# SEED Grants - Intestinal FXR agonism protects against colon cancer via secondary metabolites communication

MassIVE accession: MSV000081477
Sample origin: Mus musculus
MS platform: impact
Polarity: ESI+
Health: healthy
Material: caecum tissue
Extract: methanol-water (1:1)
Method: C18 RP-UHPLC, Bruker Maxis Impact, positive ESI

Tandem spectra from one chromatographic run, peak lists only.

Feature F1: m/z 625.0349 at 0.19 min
393.9705 41
413.9764 28
455.9867 27
475.9923 33
477.9902 67
540.0053 157
541.0087 34
558.0179 58
622.0289 999
623.0317 335

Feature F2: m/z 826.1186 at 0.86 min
146.0595 24
188.0694 314
189.0727 34
205.0971 95
206.0975 14
227.0770 13
540.0011 23
622.0287 999
623.0311 124
624.0345 18

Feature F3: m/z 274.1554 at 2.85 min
108.1032 68
158.0820 290
159.0939 205
174.1368 71
188.0820 73
201.1372 999
202.1393 249
228.1468 145
257.1199 89
259.0542 70

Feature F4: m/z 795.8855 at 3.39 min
201.1219 969
229.1192 999
328.1825 373
329.1878 162
330.1284 480
432.2221 146
558.2402 196
620.3065 254
657.3123 332
735.3343 161

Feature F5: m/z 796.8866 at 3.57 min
215.1372 449
216.1421 141
243.1314 811
244.1345 268
314.1734 999
315.1741 229
395.2037 140
399.2583 161
623.3193 151
694.3561 185

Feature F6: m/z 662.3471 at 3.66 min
136.0758 303
187.1098 999
188.1109 160
201.1227 710
226.1197 120
229.1195 363
249.1579 115
295.0981 266
304.1284 153
369.1711 219

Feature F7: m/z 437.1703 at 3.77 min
116.0701 110
277.1043 99
281.0940 102
349.0718 183
366.0958 203
367.0949 98
378.0988 999
379.1022 330
420.1398 355
421.1443 127

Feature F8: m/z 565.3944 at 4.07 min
116.0707 98
146.0915 88
147.1152 126
175.1206 100
197.1152 208
211.1363 201
304.0601 111
309.2605 94
311.1096 115
565.3989 999

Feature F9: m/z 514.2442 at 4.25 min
196.1095 22
197.1179 114
210.0970 20
210.1260 98
211.0973 34
211.1329 999
211.1815 20
212.1358 150
227.1290 22
241.1625 19

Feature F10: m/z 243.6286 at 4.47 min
94.0442 61
133.9704 57
168.0834 90
169.0891 99
170.0746 136
182.0964 245
183.1027 999
184.1059 233
197.1166 175
200.1071 83

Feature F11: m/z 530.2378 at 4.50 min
182.0943 21
183.1033 205
184.0873 77
224.1089 44
225.1129 999
226.1173 134
238.1199 14
368.1543 14
409.1801 40
528.3402 16

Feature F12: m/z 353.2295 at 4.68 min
79.0560 83
147.1120 74
211.0630 62
247.0883 100
294.2397 64
335.1884 116
335.2178 97
351.1808 113
351.2106 65
353.2285 999

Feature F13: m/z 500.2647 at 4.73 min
196.1122 54
197.1177 565
198.1208 69
210.1268 64
211.0976 104
211.1334 999
212.1014 13
212.1370 134
485.2420 16
500.2650 156

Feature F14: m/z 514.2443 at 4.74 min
179.0920 21
182.0952 13
183.1017 294
184.0877 82
211.1356 14
224.1056 88
225.1122 999
226.1159 123

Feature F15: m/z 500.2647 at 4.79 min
196.1116 29
197.1180 123
198.1217 18
210.1277 37
211.0980 52
211.1337 999
212.1371 154
213.1401 11
500.2644 63

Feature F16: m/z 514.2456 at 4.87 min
175.1476 15
182.0937 21
183.1015 179
184.0866 107
211.1338 13
221.1554 15
224.1050 42
225.1131 999
226.1170 105
447.2373 17

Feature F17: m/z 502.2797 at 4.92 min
196.1121 128
197.1174 999
198.1212 144
210.1275 62
211.0964 306
211.1332 823
212.0990 36
212.1376 150
488.2565 33
502.2805 546

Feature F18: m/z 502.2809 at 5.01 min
173.1333 24
196.1099 74
197.1181 520
198.1210 72
210.1271 27
211.1015 26
211.1331 999
212.1376 240
500.2675 57
502.2794 199

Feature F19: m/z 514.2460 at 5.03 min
133.1061 15
182.0946 16
183.1025 278
184.0863 182
185.0876 26
224.1082 62
225.1122 999
226.1163 125
511.3016 45
512.3069 22

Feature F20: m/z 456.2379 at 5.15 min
116.0655 47
145.1019 70
147.1129 56
158.0936 80
163.1098 53
173.1314 46
175.1473 56
183.1019 999
184.1064 246
185.1119 50

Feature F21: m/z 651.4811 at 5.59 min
211.1300 12
333.2058 28
334.2032 22
335.2179 159
336.2241 33
337.1107 26
337.2345 999
338.2385 193
339.2452 31
357.2149 16

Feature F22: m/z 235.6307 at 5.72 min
148.0299 61
155.0822 100
157.0627 56
168.0737 71
169.0889 95
182.0946 198
183.1019 999
184.1045 181
197.1208 253
198.1243 93

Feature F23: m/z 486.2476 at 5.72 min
161.1354 34
173.1292 43
175.1410 31
183.1008 107
184.0883 107
187.1484 46
197.1249 30
203.1795 31
211.0968 999
212.1013 109

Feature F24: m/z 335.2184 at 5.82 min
93.0746 87
107.0851 162
118.0652 99
131.0841 194
133.0980 99
147.1140 85
149.0552 114
231.0885 136
308.0851 82
335.2212 999

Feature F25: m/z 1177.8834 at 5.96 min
339.2679 59
357.2780 999
358.2814 247
359.2841 28
375.2887 150
376.2914 37
393.2989 17
767.5801 26
785.5914 130
786.5951 61

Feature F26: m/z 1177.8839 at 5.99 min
168.0701 40
204.0859 130
339.2677 85
355.2592 41
357.2774 999
358.2824 299
375.2893 132
376.2882 42
785.5870 70
786.5885 43

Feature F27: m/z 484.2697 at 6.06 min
196.1115 95
197.1176 999
198.1213 148
210.1273 51
211.1334 916
212.1381 143
466.2573 15
469.2467 51
470.2522 14
484.2694 561

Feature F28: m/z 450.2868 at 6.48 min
88.0406 146
175.1144 102
252.2718 117
280.2653 215
281.2640 104
326.2698 999
327.2738 380
328.2737 79
366.2586 116
447.3117 78

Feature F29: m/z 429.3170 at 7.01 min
115.0368 125
118.0902 43
159.0158 33
174.1465 69
240.2680 44
324.3272 62
325.1563 35
335.1650 33
337.2711 53
429.3182 999

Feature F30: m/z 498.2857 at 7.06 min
196.1118 24
197.1177 475
198.1213 65
210.1276 44
211.1334 999
212.1368 156
213.1421 17
466.2592 12
483.2622 23
498.2852 319

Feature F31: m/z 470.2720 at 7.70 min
117.0578 84
144.0441 74
146.0590 210
162.0357 999
190.0311 735
223.1302 72
307.2106 119
314.2061 66
335.2028 165
353.2197 112

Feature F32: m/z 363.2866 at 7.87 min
131.0001 380
140.9846 999
142.9796 360
153.9930 401
157.0154 383
167.0002 551
174.9902 585
185.0100 342
201.0043 395
209.0113 394

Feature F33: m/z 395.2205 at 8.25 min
148.9617 211
158.9945 228
170.9949 233
173.0098 291
174.9897 999
176.9856 265
177.0036 390
181.0506 235
189.0049 870
190.9987 188

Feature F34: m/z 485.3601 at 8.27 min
179.0380 55
188.8586 67
196.0246 56
205.0503 58
225.0418 78
328.1469 63
374.1893 57
423.3643 56
483.3817 66
485.3590 999

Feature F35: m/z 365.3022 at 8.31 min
126.1275 67
151.0042 96
166.1124 70
217.1217 73
265.2672 83
276.1560 72
281.0555 67
320.2371 71
363.2873 116
365.3015 999

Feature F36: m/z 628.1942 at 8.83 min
223.0632 741
225.0429 374
285.0096 397
299.0606 748
303.0210 284
355.0695 999
356.0716 358
357.0676 215
359.0284 386
373.0816 216

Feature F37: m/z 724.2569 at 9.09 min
101.0730 33
124.0033 25
627.1594 40
667.2001 47
669.2106 32
683.2313 999
684.2348 424
685.2338 456
686.2304 156
701.2479 35

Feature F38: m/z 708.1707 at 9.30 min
184.0727 459
185.0735 109
223.0616 108
299.0586 138
355.0673 148
356.0688 118
357.0669 209
358.0679 134
361.0319 111
708.1682 999

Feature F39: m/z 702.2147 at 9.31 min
167.0546 196
184.0728 283
223.0640 490
225.0422 312
285.0103 291
299.0613 586
355.0683 999
356.0696 302
359.0298 529
429.0890 198

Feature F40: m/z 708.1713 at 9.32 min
184.0720 935
185.0724 161
223.0623 164
224.0659 125
225.0589 176
302.0643 135
355.0691 140
356.0708 250
357.0727 193
708.1678 999

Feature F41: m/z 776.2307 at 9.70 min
223.0628 275
285.0099 233
299.0618 544
355.0696 999
356.0703 329
357.0691 171
359.0286 426
371.0996 301
373.0805 164
429.0881 202

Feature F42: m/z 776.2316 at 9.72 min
223.0625 399
285.0073 167
299.0606 583
301.0596 163
341.0167 170
355.0709 999
356.0714 309
359.0281 481
371.1018 315
429.0865 162

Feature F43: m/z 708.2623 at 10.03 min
317.0365 61
433.1225 58
651.2030 102
652.2068 62
667.2360 999
668.2357 395
668.7308 65
669.2316 605
670.2316 168
671.2144 107

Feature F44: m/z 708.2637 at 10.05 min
433.1270 68
471.3365 180
651.2017 111
667.2407 999
668.2419 463
669.2335 460
670.2328 130
671.2024 76
685.2589 70
708.2711 77

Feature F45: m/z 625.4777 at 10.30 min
331.9510 36
393.9728 45
455.9877 50
477.9905 66
540.0046 162
541.0088 85
558.0226 52
622.0264 999
623.0336 443
625.4797 197

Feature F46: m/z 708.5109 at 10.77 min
439.2073 267
495.2657 871
496.2667 357
551.3301 999
552.3293 339
607.3920 921
608.3928 442
663.4526 612
664.4517 172
706.4915 199

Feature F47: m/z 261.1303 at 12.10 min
91.0538 52
119.0618 50
137.0748 47
161.1018 60
162.9940 47
164.1138 61
175.0842 46
177.0982 47
206.1193 52
261.1311 999

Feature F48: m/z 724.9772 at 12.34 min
582.0109 103
622.0270 68
681.9505 174
683.9543 225
685.9462 104
701.9626 999
702.9621 138
703.9581 514
711.9564 201
713.9540 85

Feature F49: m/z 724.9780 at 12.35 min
560.9982 64
582.0107 136
602.0190 69
681.9466 151
683.9516 179
685.9519 104
701.9601 999
702.9633 151
703.9577 381
711.9589 138

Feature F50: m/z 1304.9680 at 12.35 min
683.9543 165
684.9548 26
685.9509 57
701.9628 999
702.9628 146
703.9582 386
704.9597 47
711.9522 112
713.9551 37
1304.9746 198
